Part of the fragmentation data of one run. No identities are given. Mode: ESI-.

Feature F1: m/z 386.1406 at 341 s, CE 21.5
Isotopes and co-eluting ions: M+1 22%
99.924: 59; 100.932: 12; 115.919: 33; 137.113: 6; 144.067: 6; 144.923: 31; 199.851: 8; 208.924: 7; 341.142: 100

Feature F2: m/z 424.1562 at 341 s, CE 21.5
89.956: 13; 99.924: 84; 115.919: 43; 144.821: 16; 144.922: 52; 178.158: 18; 326.659: 16; 330.142: 17; 379.159: 100

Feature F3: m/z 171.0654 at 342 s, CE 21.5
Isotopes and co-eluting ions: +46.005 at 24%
76.029: 9; 99.924: 11; 116.856: 9; 127.075: 100; 127.111: 16; 148.188: 7; 166.968: 9; 171.065: 41

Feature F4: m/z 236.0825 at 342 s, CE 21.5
87.924: 24; 91.930: 34; 99.951: 12; 103.919: 62; 145.930: 27; 174.009: 39; 176.024: 97; 178.040: 100; 190.928: 26; 236.083: 34

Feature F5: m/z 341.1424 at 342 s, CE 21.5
89.924: 5; 90.932: 5; 116.927: 10; 146.922: 19; 149.936: 15; 150.883: 4; 192.928: 9; 193.926: 12; 206.874: 10; 207.871: 6; 267.269: 12; 269.285: 19; 313.277: 4; 341.143: 100

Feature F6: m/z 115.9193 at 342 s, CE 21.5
70.374: 3; 99.924: 11; 115.919: 100

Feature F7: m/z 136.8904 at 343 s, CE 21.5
93.033: 7; 136.890: 100

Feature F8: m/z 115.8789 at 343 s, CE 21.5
99.924: 100; 115.879: 6

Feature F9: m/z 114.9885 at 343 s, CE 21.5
68.994: 8; 97.930: 9; 99.924: 100

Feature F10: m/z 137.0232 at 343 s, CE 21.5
69.052: 16; 91.093: 16; 92.126: 17; 93.033: 100; 137.023: 95

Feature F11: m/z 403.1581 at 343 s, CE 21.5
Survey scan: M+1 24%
71.991: 2; 90.994: 2; 163.066: 2; 193.093: 2; 199.853: 2; 284.782: 3; 384.777: 2; 403.158: 100

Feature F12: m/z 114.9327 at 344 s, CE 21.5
68.994: 11; 97.930: 7; 99.924: 82; 114.933: 100

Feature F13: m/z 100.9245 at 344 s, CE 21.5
70.911: 3; 70.915: 3; 100.925: 100

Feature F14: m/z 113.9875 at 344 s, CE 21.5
68.994: 100; 69.998: 87; 82.909: 3; 97.930: 38; 113.988: 21

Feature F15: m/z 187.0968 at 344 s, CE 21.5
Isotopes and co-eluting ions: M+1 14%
55.058: 2; 59.012: 2; 82.871: 2; 97.930: 2; 99.924: 4; 113.925: 5; 115.919: 3; 125.096: 43; 135.062: 2; 142.897: 5; 143.898: 7; 158.892: 8; 159.893: 12; 187.097: 100

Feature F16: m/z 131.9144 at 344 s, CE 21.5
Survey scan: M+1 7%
70.891: 4; 99.924: 8; 100.932: 5; 115.919: 100

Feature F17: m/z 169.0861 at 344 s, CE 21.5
71.049: 7; 97.064: 5; 109.850: 3; 125.096: 100; 150.119: 3; 161.966: 3; 169.086: 36

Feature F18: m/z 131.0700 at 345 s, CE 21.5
53.020: 4; 76.009: 4; 85.064: 10; 87.043: 28; 98.938: 8; 99.924: 48; 113.925: 100; 131.070: 19

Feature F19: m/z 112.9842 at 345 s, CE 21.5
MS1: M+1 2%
68.994: 100; 112.984: 9

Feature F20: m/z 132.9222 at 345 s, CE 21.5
100.932: 10; 115.919: 100; 116.919: 4; 132.922: 19

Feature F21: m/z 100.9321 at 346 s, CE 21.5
99.924: 27; 100.898: 1; 100.903: 1; 100.925: 29; 100.932: 100; 100.963: 1

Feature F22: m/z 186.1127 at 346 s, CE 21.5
67.056: 4; 115.919: 5; 125.096: 69; 139.888: 5; 141.904: 6; 142.897: 8; 158.892: 14; 186.113: 100

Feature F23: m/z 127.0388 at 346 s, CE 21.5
83.049: 100; 127.039: 99

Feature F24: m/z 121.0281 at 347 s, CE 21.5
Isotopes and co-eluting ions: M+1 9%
94.028: 3; 121.028: 100

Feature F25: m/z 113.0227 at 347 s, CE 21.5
68.994: 100

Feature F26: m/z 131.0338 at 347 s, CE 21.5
70.935: 17; 75.010: 3; 85.064: 8; 87.044: 19; 98.938: 6; 99.924: 30; 113.023: 4; 113.925: 100; 131.034: 11

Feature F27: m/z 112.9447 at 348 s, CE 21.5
68.994: 100

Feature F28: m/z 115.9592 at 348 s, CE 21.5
71.088: 12; 99.924: 100; 115.960: 5

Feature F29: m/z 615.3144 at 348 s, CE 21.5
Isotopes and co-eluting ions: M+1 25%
68.994: 13; 69.991: 6; 69.995: 32; 108.117: 4; 112.984: 100; 115.919: 6; 158.974: 8; 530.658: 3

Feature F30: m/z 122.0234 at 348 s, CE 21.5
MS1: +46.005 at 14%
94.028: 41; 95.012: 7; 111.022: 6; 122.023: 100

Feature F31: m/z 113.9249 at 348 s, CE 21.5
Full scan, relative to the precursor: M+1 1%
68.994: 25; 69.998: 24; 71.087: 3; 71.091: 2; 97.930: 12; 113.925: 100

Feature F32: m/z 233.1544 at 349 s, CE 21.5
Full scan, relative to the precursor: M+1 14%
159.810: 1; 163.100: 1; 233.154: 100

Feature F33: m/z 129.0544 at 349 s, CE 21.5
68.965: 20; 84.984: 29; 85.028: 66; 99.925: 100; 129.054: 35

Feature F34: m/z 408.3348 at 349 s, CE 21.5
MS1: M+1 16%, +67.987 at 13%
51.942: 80; 69.975: 77; 112.984: 100; 131.840: 78; 146.923: 71; 390.406: 88

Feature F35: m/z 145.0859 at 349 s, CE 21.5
71.021: 7; 99.924: 8; 100.932: 80; 101.932: 9; 115.919: 100; 116.919: 9; 116.927: 4

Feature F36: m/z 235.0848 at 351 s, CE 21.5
51.992: 13; 70.072: 100; 70.076: 35; 90.932: 14; 103.919: 23; 128.985: 15; 145.016: 37; 146.958: 22; 190.928: 16

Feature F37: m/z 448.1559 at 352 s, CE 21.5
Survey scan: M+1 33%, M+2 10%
99.924: 65; 100.932: 15; 115.919: 30; 144.922: 46; 403.158: 100; 404.165: 7

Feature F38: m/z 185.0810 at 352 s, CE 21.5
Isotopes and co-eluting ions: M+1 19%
55.031: 7; 70.986: 19; 70.991: 34; 93.924: 8; 123.080: 9; 125.096: 20; 140.899: 40; 141.091: 100; 156.894: 60; 185.081: 84

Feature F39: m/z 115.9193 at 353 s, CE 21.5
99.924: 11; 115.919: 100

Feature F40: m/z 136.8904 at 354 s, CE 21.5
93.033: 8; 136.891: 100

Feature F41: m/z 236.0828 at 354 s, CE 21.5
87.924: 15; 91.930: 28; 103.919: 93; 107.118: 14; 123.945: 20; 146.937: 21; 174.008: 29; 176.025: 100; 176.038: 18; 178.040: 98; 190.928: 26; 198.948: 14; 227.796: 17; 236.083: 28

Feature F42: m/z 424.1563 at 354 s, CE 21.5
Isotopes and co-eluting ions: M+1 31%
65.946: 13; 99.924: 38; 100.898: 12; 100.933: 14; 115.919: 43; 118.855: 11; 131.927: 12; 144.922: 39; 158.146: 11; 288.258: 15; 379.158: 100; 413.770: 12

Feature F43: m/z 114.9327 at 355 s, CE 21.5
68.994: 10; 97.930: 10; 99.924: 81; 114.933: 100

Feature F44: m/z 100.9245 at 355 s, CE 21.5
70.914: 5; 100.925: 100

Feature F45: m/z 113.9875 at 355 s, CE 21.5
66.904: 4; 68.994: 100; 69.998: 92; 97.930: 55; 113.988: 21

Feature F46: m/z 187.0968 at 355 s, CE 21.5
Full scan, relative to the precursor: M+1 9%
61.044: 2; 97.930: 2; 98.938: 2; 99.925: 3; 99.967: 2; 113.925: 3; 125.096: 48; 126.099: 2; 142.897: 5; 143.898: 6; 158.892: 7; 159.893: 9; 169.085: 2; 187.097: 100

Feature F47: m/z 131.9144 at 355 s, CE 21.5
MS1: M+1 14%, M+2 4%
99.924: 10; 100.932: 7; 115.919: 100

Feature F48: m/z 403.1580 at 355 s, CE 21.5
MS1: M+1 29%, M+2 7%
70.892: 4; 115.919: 2; 385.149: 1; 403.158: 100

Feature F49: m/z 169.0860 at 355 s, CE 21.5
71.049: 7; 125.059: 6; 125.096: 100; 134.893: 3; 169.086: 34

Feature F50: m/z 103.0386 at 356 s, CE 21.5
57.033: 100; 59.049: 11; 99.924: 22; 100.924: 86; 103.039: 38

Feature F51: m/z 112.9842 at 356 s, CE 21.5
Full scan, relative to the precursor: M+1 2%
68.994: 100; 112.984: 10

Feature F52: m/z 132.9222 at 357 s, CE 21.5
100.932: 10; 115.919: 100; 116.920: 4; 132.922: 22

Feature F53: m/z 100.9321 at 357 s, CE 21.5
70.568: 3; 100.932: 100

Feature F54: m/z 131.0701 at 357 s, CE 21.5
85.065: 12; 87.044: 23; 98.938: 6; 99.924: 40; 113.925: 100; 131.070: 22

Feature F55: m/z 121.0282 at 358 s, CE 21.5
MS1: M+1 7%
66.968: 2; 75.975: 1; 80.982: 2; 85.005: 1; 94.028: 2; 121.028: 100

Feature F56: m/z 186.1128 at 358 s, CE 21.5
57.993: 2; 70.932: 16; 70.935: 5; 125.096: 54; 127.888: 5; 141.904: 4; 142.094: 3; 142.897: 7; 158.892: 10; 186.113: 100

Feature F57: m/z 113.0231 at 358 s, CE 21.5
68.994: 100

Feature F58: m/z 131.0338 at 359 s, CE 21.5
59.012: 5; 59.064: 4; 85.064: 14; 87.044: 19; 98.938: 6; 99.924: 36; 113.925: 100; 131.034: 12

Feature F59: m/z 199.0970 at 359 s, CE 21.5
71.035: 26; 71.039: 60; 74.036: 14; 96.925: 38; 99.924: 41; 110.942: 40; 137.096: 29; 155.070: 18; 155.106: 98; 155.893: 22; 156.894: 57; 172.026: 18; 182.856: 25; 199.097: 100

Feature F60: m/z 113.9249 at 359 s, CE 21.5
68.994: 27; 69.998: 26; 71.087: 2; 71.091: 3; 97.930: 11; 113.925: 100

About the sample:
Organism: Solanum lycopersicum
MS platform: Thermo Q Exactive Plus Orbitrap
Material: roots
Strain: Moneymaker
Extract: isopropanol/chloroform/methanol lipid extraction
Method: C30 reversed phase, negative mode
Treatment: hypoxia (48 h waterlogging)
Run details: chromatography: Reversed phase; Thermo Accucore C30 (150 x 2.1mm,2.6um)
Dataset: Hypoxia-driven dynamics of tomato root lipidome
